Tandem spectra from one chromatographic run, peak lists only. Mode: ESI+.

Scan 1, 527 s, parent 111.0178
[101.0132, 100]
[97.0069, 57]
[88.9983, 76]

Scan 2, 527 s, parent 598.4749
[598.4785, 100]
[596.8913, 6]
[438.2869, 6]
[351.2744, 8]
[334.2676, 22]
[333.2561, 6]
[263.0333, 8]
[257.8838, 7]
[190.8988, 6]
[147.1169, 6]
[142.0839, 14]
[135.1151, 7]
[104.0699, 8]
[95.0831, 10]

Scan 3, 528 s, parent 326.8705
[325.2722, 32]
[325.2328, 19]
[302.8685, 28]
[285.1357, 16]
[279.9043, 49]
[261.8934, 16]
[259.2917, 8]
[251.9102, 31]
[243.8804, 40]
[158.9649, 31]
[158.1256, 53]
[90.9765, 100]

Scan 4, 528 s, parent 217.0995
[217.1030, 100]
[174.1054, 12]
[90.9808, 10]

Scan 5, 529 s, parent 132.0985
[132.1020, 100]
[116.9683, 7]
[115.9629, 15]
[111.0198, 22]
[101.0105, 32]
[98.9634, 27]

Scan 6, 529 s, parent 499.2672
[499.2722, 100]
[497.3918, 9]
[497.2892, 6]
[479.3698, 6]
[458.8644, 4]
[454.7192, 6]
[373.1070, 4]
[285.8733, 4]
[284.8109, 10]
[282.8201, 4]
[162.9155, 7]
[158.9472, 9]
[133.9774, 9]
[78.9121, 2]

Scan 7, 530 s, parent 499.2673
[499.2744, 100]
[497.2743, 12]
[452.9366, 12]
[441.2138, 19]
[408.1970, 15]
[358.3115, 18]
[302.8475, 21]
[300.8239, 26]
[284.8145, 17]
[167.0755, 22]
[162.0447, 4]

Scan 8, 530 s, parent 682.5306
[682.5366, 100]
[568.7756, 19]
[459.7348, 22]
[407.3101, 21]
[328.3503, 25]
[248.9738, 19]
[215.1604, 27]
[196.1308, 20]
[195.1439, 26]
[190.9011, 20]
[171.1154, 19]
[157.1223, 20]
[137.1063, 23]
[104.0684, 28]

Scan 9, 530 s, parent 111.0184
[106.0127, 59]
[88.0022, 100]

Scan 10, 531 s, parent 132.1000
[132.1020, 100]
[117.9608, 30]
[115.9603, 12]
[111.0202, 60]
[97.9560, 18]
[89.0017, 36]
[84.9435, 23]

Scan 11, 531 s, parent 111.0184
[100.0125, 100]

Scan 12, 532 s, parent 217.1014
[217.1041, 100]
[167.0443, 11]
[80.9740, 7]

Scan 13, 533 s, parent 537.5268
[300.3129, 4]
[299.3032, 18]
[283.2807, 12]
[282.2775, 100]
[281.2965, 18]

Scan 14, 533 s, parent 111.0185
[111.0883, 50]
[111.0550, 100]
[110.0719, 93]
[110.0318, 26]

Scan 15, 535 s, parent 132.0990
[132.0997, 100]
[114.9772, 14]
[113.0149, 17]
[109.0182, 23]
[100.0160, 20]
[86.0956, 70]

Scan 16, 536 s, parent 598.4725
[596.3993, 53]
[543.4049, 56]
[430.9153, 61]
[352.2860, 51]
[335.2735, 100]
[334.2677, 81]
[328.8882, 52]
[291.2270, 54]
[284.2430, 48]
[214.1417, 63]
[157.0995, 49]
[137.1292, 66]
[112.0752, 61]
[104.0658, 49]

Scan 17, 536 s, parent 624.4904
[624.4985, 100]
[622.0439, 6]
[402.3355, 4]
[376.2910, 12]
[334.2688, 9]
[326.2188, 4]
[308.2175, 8]
[263.9251, 4]
[203.1795, 4]
[196.1311, 10]
[185.1327, 4]
[137.1296, 4]
[133.1037, 5]
[95.0835, 7]

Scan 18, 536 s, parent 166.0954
[164.1100, 13]
[149.0688, 38]
[132.1247, 11]
[125.0820, 66]
[124.0896, 100]
[107.1415, 11]

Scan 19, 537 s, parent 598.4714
[576.9970, 62]
[554.4192, 42]
[465.2203, 47]
[430.9576, 85]
[405.1892, 45]
[335.6855, 48]
[334.2713, 100]
[332.2552, 79]
[299.3098, 65]
[276.2311, 62]
[267.2301, 29]
[260.2345, 68]
[209.9068, 63]
[125.0792, 62]

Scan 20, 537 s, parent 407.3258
[407.3258, 100]
[405.3303, 37]
[341.0760, 32]
[334.9413, 19]
[263.1556, 15]
[241.0663, 31]
[208.9094, 31]
[190.9010, 15]
[160.1178, 27]

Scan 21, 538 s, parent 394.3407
[394.3449, 100]
[369.8197, 2]
[350.8358, 1]
[333.1715, 2]
[323.2546, 13]
[322.2514, 12]
[282.2197, 2]
[253.1687, 2]
[252.1672, 3]
[251.1709, 4]
[250.1667, 3]
[182.8666, 2]
[158.9659, 5]
[125.0737, 2]

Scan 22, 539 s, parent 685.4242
[683.5336, 78]
[683.0939, 58]
[682.5779, 61]
[682.5362, 97]
[664.4704, 73]
[481.9835, 56]
[476.7608, 58]
[358.8163, 92]
[353.8106, 59]
[284.8148, 64]
[251.1253, 65]
[231.1198, 88]
[173.1522, 100]
[132.1001, 52]

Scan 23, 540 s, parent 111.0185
[109.5165, 52]
[109.0177, 46]
[108.5201, 100]
[100.5100, 52]
[99.5081, 65]

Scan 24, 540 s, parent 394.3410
[394.3456, 100]
[355.0711, 11]
[323.2578, 13]
[309.0132, 12]
[308.1896, 12]
[226.9563, 15]
[213.0072, 16]
[185.0779, 12]
[158.9706, 9]
[158.0171, 15]

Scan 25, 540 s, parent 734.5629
[734.5731, 100]
[732.5610, 7]
[731.5636, 9]
[731.3567, 7]
[469.2578, 8]
[445.3427, 6]
[444.3441, 28]
[376.2818, 30]
[301.2208, 8]
[217.1769, 8]
[189.1647, 8]
[189.0036, 6]
[172.1282, 9]
[115.0763, 8]

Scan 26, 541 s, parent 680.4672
[677.4554, 16]
[664.4504, 20]
[663.4583, 100]
[607.3947, 25]
[552.3193, 26]
[551.3253, 35]
[545.8809, 16]
[496.2680, 21]
[495.2584, 37]
[440.1965, 17]
[439.1996, 46]
[350.9121, 15]
[327.0782, 25]
[99.0785, 17]

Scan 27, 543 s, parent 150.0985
[150.1030, 100]
[149.1065, 52]
[149.0807, 34]

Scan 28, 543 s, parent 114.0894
[114.0895, 100]

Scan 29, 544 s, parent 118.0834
[118.0844, 100]
[118.0577, 30]

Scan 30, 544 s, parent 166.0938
[166.0951, 100]
[124.0822, 63]
[111.0438, 27]

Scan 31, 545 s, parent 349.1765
[315.1893, 100]
[226.8823, 74]
[190.9078, 66]

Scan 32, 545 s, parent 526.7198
[524.3526, 22]
[523.3497, 23]
[477.3229, 19]
[384.7497, 19]
[356.9355, 20]
[345.3171, 14]
[290.9670, 19]
[240.9951, 19]
[240.8242, 21]
[226.9504, 16]
[217.1853, 20]
[208.9119, 69]
[190.9030, 100]
[187.9371, 18]

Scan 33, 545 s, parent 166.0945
[166.0939, 100]
[124.0851, 67]
[107.0598, 28]
[83.0621, 23]

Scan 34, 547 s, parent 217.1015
[217.1048, 100]
[152.9345, 7]
[82.9501, 12]

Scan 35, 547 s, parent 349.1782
[349.1823, 100]
[347.1216, 7]
[293.1365, 5]
[264.1252, 8]
[236.9364, 9]
[182.0472, 4]
[137.0549, 11]

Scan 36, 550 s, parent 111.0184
[109.0181, 100]

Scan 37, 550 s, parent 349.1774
[328.0660, 86]
[313.1764, 38]
[289.2749, 73]
[279.1206, 100]

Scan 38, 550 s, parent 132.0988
[132.1013, 100]
[120.9480, 4]
[86.0961, 93]

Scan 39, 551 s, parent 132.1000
[109.5163, 11]
[108.9869, 9]
[108.5189, 100]
[99.5109, 92]
[86.0952, 35]

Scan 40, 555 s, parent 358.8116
[357.1784, 15]
[317.2039, 45]
[314.2061, 38]
[313.2170, 44]
[301.1567, 34]
[242.8594, 29]
[216.9012, 36]
[210.9208, 34]
[210.0619, 17]
[206.8923, 41]
[191.9026, 45]
[190.9007, 100]
[156.9959, 46]
[140.1405, 53]

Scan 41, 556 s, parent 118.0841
[118.0865, 100]

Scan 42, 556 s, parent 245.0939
[175.9505, 100]
[124.0889, 97]

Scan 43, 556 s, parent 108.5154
[108.0569, 100]

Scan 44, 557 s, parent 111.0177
[109.0180, 100]
[100.9545, 53]

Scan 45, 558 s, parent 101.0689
[101.0696, 100]

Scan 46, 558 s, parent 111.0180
[98.9595, 78]
[98.0019, 100]

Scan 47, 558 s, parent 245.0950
[205.1303, 100]
[189.1133, 38]
[124.0877, 55]

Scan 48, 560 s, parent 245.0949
[188.1430, 80]
[107.9609, 100]

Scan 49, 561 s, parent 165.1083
[165.1109, 100]
[124.0824, 13]
[116.9538, 17]

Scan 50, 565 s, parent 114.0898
[114.0888, 100]
[114.0521, 28]
[114.0272, 28]

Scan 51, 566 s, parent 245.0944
[245.0963, 100]
[241.1375, 4]
[203.1023, 16]
[200.8601, 24]
[186.0706, 18]
[107.9641, 16]

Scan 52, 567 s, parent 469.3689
[467.8651, 19]
[467.2412, 71]
[462.5600, 29]
[451.3257, 43]
[451.2581, 68]
[423.7151, 60]
[372.7655, 54]
[272.8246, 82]
[267.0742, 50]
[132.9764, 100]
[80.9449, 68]

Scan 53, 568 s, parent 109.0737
[109.0764, 100]
[108.7618, 9]

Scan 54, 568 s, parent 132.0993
[132.1006, 100]
[115.9615, 10]
[114.9558, 15]
[86.0959, 88]

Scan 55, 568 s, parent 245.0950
[245.0950, 100]
[197.9836, 17]
[179.0297, 16]
[124.0865, 23]

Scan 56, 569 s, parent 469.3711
[467.4190, 39]
[386.9125, 48]
[383.1835, 92]
[331.0224, 71]
[277.9439, 45]
[261.1330, 66]
[255.1312, 100]
[237.0426, 42]
[216.9153, 82]
[162.9049, 73]
[162.0544, 53]
[135.0225, 43]
[131.9738, 82]
[85.0999, 57]

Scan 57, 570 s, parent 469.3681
[469.3741, 100]
[467.3731, 8]
[461.2676, 7]
[449.3772, 9]
[355.9820, 9]
[308.1346, 10]
[287.2017, 11]
[285.8210, 14]
[282.8184, 14]
[254.0950, 10]
[240.9182, 5]
[233.0863, 6]
[222.9059, 11]
[132.9839, 8]

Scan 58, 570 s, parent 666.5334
[663.4941, 81]
[644.0109, 75]
[560.6815, 83]
[419.3260, 80]
[382.8322, 92]
[365.9567, 74]
[365.2550, 69]
[350.2678, 100]
[333.1833, 87]
[332.8321, 75]
[297.0352, 70]
[234.1909, 73]
[142.0887, 98]
[101.0566, 84]

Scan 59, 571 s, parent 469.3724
[467.8285, 96]
[467.3563, 64]
[451.7776, 100]
[434.4477, 36]
[426.0047, 69]
[422.7777, 55]
[405.1765, 71]
[340.7814, 87]
[287.1712, 53]
[272.9727, 51]
[243.9494, 54]
[178.8519, 67]
[123.1165, 72]

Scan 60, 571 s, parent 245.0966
[245.0992, 100]
[228.9111, 9]
[204.1402, 14]
[186.0845, 12]
[177.0093, 25]
[107.9629, 15]
[90.9747, 18]

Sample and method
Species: Homo sapiens
MS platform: maXis
Material: facial skin swab
Method: C18 reverse phase, ESI positive, maXis
Clinical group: healthy
Extract: ethanol-water 1:1
Project: Shiseido skin samples
